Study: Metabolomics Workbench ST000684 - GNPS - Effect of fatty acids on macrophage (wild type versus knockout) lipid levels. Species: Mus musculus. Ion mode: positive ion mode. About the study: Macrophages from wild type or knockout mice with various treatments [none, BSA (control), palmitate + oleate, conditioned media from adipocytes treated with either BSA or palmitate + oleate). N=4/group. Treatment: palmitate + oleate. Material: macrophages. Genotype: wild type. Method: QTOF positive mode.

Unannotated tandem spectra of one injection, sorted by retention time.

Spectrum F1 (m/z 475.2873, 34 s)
59.063	10
88.113	12
89.071	4
89.117	6
100.112	10
293.182	4
302.192	4
376.258	100
387.178	3
415.209	16
416.212	4

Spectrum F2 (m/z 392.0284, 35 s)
121.034	6
133.102	7
149.023	67
150.025	20
153.090	8
205.087	15
219.105	11
247.128	12
247.168	17
279.161	14
283.169	13
292.198	14
297.200	7
302.198	8
308.194	23
311.215	12
332.224	7
343.182	9
343.249	18
357.184	9
357.221	16
363.260	7
374.237	9
375.208	6
375.246	60
375.271	11
376.262	100
377.274	7

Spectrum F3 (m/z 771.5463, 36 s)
376.259	44
377.263	100
378.267	99
379.270	43
393.286	28
394.289	69
395.293	69
396.292	33
754.516	38
771.543	78

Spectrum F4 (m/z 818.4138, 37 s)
119.086	8
281.135	6
387.179	21
404.208	15
415.208	100
432.237	55
818.408	39

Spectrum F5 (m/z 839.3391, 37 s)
88.113	4
425.135	18
453.169	57
463.365	83
464.369	100
839.344	11

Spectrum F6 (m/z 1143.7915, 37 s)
376.259	50
393.286	96
751.511	29
768.538	100
1143.790	36

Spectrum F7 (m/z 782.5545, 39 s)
376.261	93
390.275	100
393.284	51
398.238	4
407.303	71
438.204	5
765.522	11
765.553	4
782.549	66

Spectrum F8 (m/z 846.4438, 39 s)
119.086	8
281.140	4
415.210	100
432.238	48
846.444	38

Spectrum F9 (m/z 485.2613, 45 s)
59.063	17
69.043	4
71.061	100
88.115	5
130.060	10
147.076	28
201.084	7
218.114	6
230.246	22
231.246	12
256.167	8
300.134	4
301.139	4
321.234	4
363.199	5
364.991	10
367.221	5
423.172	12
425.149	5
425.220	5
432.348	5
450.341	8
467.217	11
467.316	15
467.466	7
468.350	17
468.365	5

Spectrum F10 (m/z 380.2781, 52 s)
102.128	100
149.022	5
195.121	8
251.046	19
307.248	3
363.311	12
380.277	44

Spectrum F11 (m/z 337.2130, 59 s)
59.062	84
161.091	4
216.949	9
236.133	3
254.145	4
277.220	6
295.182	10
305.206	5
319.188	4
319.227	5
320.173	4
337.216	100

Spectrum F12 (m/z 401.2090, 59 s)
59.063	54
88.113	26
89.115	7
341.108	2
366.303	3
383.331	2
384.207	3
384.272	3
401.205	100

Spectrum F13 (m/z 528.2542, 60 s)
387.249	3
393.146	19
433.179	5
511.223	100
528.259	11

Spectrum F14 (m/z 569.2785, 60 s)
59.062	6
184.071	13
185.070	2
185.081	1
274.272	2
274.288	1
291.208	1
296.255	3
449.171	1
479.128	1
489.338	3
509.248	1
551.328	2
551.387	1
569.272	100

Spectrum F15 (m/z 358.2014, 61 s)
88.114	4
91.052	4
121.099	4
123.115	3
149.024	6
235.211	3
245.191	4
247.046	5
256.963	40
263.237	4
281.209	5
291.232	5
300.283	4
300.305	5
309.197	5
309.238	4
313.143	12
313.166	4
323.249	7
323.276	6
341.093	100
341.166	4
341.223	7
341.261	12
341.317	6
358.203	52

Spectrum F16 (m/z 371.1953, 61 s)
59.063	100
69.070	3
183.136	3
242.242	4
262.258	5
268.263	31
275.273	17
336.219	4
336.286	7
353.226	5
353.258	10
354.281	3
354.302	17
371.198	96

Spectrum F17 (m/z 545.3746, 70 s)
124.999	4
184.072	100
185.075	26
527.334	10

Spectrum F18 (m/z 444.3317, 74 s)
59.061	7
88.112	7
89.059	4
121.066	6
121.100	3
185.114	5
199.068	7
199.078	5
209.117	5
299.160	23
315.179	24
315.250	5
321.239	5
347.315	7
363.245	11
363.329	5
376.255	5
384.222	4
391.325	7
395.273	12
395.325	4
399.250	100
408.326	5
409.303	11
426.345	16
426.377	13
427.301	48
427.342	9

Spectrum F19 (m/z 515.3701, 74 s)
59.063	23
88.114	5
113.065	10
114.065	3
237.086	6
237.125	9
248.134	13
292.170	4
301.145	16
374.281	3
392.334	3
398.243	3
427.204	2
439.167	4
448.344	5
455.173	4
455.197	4
455.219	5
455.307	2
457.260	6
480.372	10
497.231	3
497.305	4
497.388	5
498.260	3
515.370	100

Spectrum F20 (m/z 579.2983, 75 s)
301.140	100
521.344	10
579.297	28

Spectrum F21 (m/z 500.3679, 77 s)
59.064	4
88.114	4
102.127	11
119.085	2
120.966	6
164.005	9
337.277	21
359.236	2
359.260	5
374.960	2
415.331	2
419.299	2
433.323	5
439.235	2
442.317	2
447.339	2
447.383	2
451.351	2
457.233	43
459.303	2
465.339	8
465.403	4
482.294	2
483.343	4
483.373	3
483.385	5
498.683	2
500.369	100

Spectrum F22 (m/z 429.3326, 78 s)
58.072	9
59.063	82
88.113	62
89.114	8
103.133	13
199.141	17
203.146	25
215.119	34
225.171	13
297.167	10
301.210	8
325.210	11
327.082	32
346.159	11
366.285	11
369.192	42
371.272	11
383.288	23
383.335	11
384.344	23
393.275	50
394.275	12
394.322	9
395.301	23
411.291	100
411.304	73
411.324	45
412.291	24

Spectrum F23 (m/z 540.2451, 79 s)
119.086	4
192.952	3
343.197	11
379.158	7
385.272	4
405.144	18
445.185	7
479.187	100
497.209	4
523.228	75
523.385	3
523.427	4
540.248	90

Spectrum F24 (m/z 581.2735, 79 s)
59.063	7
88.118	1
125.095	1
301.133	2
301.149	1
302.138	3
302.156	2
303.148	7
303.192	1
440.317	3
501.370	2
501.406	2
520.191	2
521.248	1
564.334	1
581.278	100

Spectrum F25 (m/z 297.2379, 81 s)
121.029	3
149.022	100
150.026	93
205.083	12
206.088	25
265.210	4
280.161	39

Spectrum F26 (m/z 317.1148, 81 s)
55.059	1
59.061	6
59.069	3
97.106	1
112.118	1
137.091	1
143.085	2
205.198	2
213.244	2
214.956	2
233.137	1
234.097	1
240.157	2
246.236	4
254.249	3
254.259	1
255.222	1
256.963	24
257.269	3
264.210	4
264.241	3
272.218	1
282.247	6
300.198	2
300.231	3
300.257	7
300.276	1
317.116	100

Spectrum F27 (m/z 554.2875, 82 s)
184.072	8
413.267	100
496.339	32
554.288	99

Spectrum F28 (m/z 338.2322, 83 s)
59.062	100
60.067	21
60.082	26
88.118	5
95.080	3
119.085	9
149.020	12
168.067	6
177.165	8
205.089	4
233.146	7
254.157	4
254.181	4
255.134	4
280.158	3
280.202	4
285.229	7
296.201	7
297.166	3
303.232	35
320.204	3
321.184	3
321.197	3
321.226	6

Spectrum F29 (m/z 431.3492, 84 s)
59.063	21
88.112	3
104.994	2
120.082	3
153.146	3
171.115	2
219.207	2
227.129	3
245.150	2
251.185	16
273.178	5
273.191	3
289.210	26
311.200	6
311.245	4
318.276	4
364.279	3
364.303	2
371.189	6
371.274	3
371.308	2
395.286	3
395.314	12
396.324	5
397.305	4
413.309	23
414.301	16
431.347	100

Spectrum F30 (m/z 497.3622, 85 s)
124.999	4
184.073	100
185.076	32
479.337	11
